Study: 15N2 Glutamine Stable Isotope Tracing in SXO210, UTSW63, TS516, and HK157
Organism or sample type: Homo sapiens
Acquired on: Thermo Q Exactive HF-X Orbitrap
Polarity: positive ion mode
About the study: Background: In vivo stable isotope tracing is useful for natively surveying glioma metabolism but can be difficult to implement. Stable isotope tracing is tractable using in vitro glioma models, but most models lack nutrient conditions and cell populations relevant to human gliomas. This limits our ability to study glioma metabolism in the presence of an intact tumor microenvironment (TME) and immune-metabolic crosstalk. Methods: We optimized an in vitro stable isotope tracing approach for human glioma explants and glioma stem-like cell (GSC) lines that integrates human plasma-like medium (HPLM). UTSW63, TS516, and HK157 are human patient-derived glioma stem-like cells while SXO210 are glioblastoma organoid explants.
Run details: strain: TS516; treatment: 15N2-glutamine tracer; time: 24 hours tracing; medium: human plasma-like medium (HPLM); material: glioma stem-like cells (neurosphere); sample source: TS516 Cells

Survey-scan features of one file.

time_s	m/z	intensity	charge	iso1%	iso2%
553	386.991	2.8e4	-	-	-
553	137.059	2.8e4	-	-	-
553	206.066	2.8e4	-	-	-
553	302.916	2.7e4	-	-	-
553	256.927	2.6e4	-	-	-
553	322.076	2.4e4	-	-	-
553	73.076	2.1e4	-	-	-
554	174.895	8.6e4	-	-	-
554	316.864	5.0e4	-	-	-
554	326.887	3.3e4	-	-	-
554	300.861	3.2e4	-	-	-
554	112.075	3.1e4	-	-	-
554	493.981	2.6e4	-	-	-
554	185.076	2.5e4	-	-	-
554	274.854	2.4e4	-	-	-
555	242.641	1.3e5	-	-	-
555	300.890	6.6e4	-	-	-
555	315.092	5.2e4	-	-	-
555	429.020	4.7e4	-	-	-
555	352.116	3.9e4	-	-	-
555	484.275	2.6e4	-	-	-
557	301.042	1.7e5	-	-	-
557	220.924	1.2e5	-	-	-
557	326.998	6.0e4	-	-	-
557	404.864	4.5e4	-	-	-
557	227.063	4.2e4	-	-	-
557	264.090	3.8e4	-	-	-
557	280.934	3.5e4	-	-	-
557	209.012	3.2e4	-	-	-
557	420.837	3.0e4	-	-	-
557	451.002	2.7e4	-	-	-
557	183.974	2.3e4	-	-	-
558	180.903	2.3e5	-	-	-
558	349.006	1.5e5	-	-	-
558	305.017	1.3e5	-	-	-
558	338.847	3.3e4	-	-	-
558	85.041	3.2e4	-	-	-
558	351.040	2.6e4	-	-	-
558	322.872	2.5e4	-	-	-
558	418.849	2.2e4	-	-	-
559	164.929	2.0e5	-	-	-
559	437.132	5.1e4	-	-	-
559	370.988	2.9e4	-	-	-
559	186.911	2.3e4	-	-	-
560	196.877	1.2e5	-	-	-
560	138.029	8.4e4	-	-	-
560	156.040	4.2e4	-	-	-
560	243.143	3.3e4	-	-	-
560	122.077	3.2e4	-	-	-
560	408.944	2.2e4	-	-	-
561	122.057	5.9e4	-	-	-
561	340.872	2.7e4	-	-	-
561	342.972	2.6e4	-	-	-
561	459.113	2.5e4	-	-	-
561	194.997	2.5e4	-	-	-
562	362.854	3.1e4	-	-	-
562	242.907	3.1e4	-	-	-
562	313.028	2.8e4	-	-	-
562	402.875	2.5e4	-	-	-
562	200.967	2.2e4	-	-	-
564	236.898	7.9e4	-	-	-
564	449.075	7.0e4	-	-	-
564	258.880	4.6e4	-	-	-
564	273.973	4.4e4	-	-	-
564	273.036	4.4e4	-	-	-
564	90.074	4.2e4	-	-	-
564	450.072	2.8e4	-	-	-
564	172.115	2.7e4	-	-	-
564	307.025	2.6e4	-	-	-
564	250.891	2.1e4	-	-	-
564	454.868	2.1e4	-	-	-
565	427.093	1.7e5	-	-	-
565	214.035	2.9e4	-	-	-
565	297.007	2.5e4	-	-	-
565	465.146	2.5e4	-	-	-
565	346.880	2.4e4	-	-	-
565	89.072	2.3e4	-	-	-
566	275.025	1.9e5	-	-	-
566	290.999	1.5e5	-	-	-
566	251.991	9.5e4	-	-	-
566	236.017	9.4e4	-	-	-
566	428.089	6.5e4	-	-	-
566	226.179	4.8e4	-	-	-
566	306.973	4.6e4	-	-	-
566	202.885	4.2e4	-	-	-
566	257.999	3.6e4	-	-	-
566	289.946	3.0e4	-	-	-
566	471.057	2.7e4	-	-	-
566	313.174	2.3e4	-	-	-
567	204.051	8.8e4	-	-	-
567	187.024	4.7e4	-	-	-
567	312.981	3.6e4	-	-	-
567	149.059	2.3e4	-	-	-
567	224.907	2.2e4	-	-	-
567	201.963	2.2e4	-	-	-
568	220.009	3.9e4	-	-	-
568	205.047	3.8e4	-	-	-
568	440.831	2.3e4	-	-	-
569	198.027	9.4e4	-	-	-
569	368.027	2.3e4	-	-	-
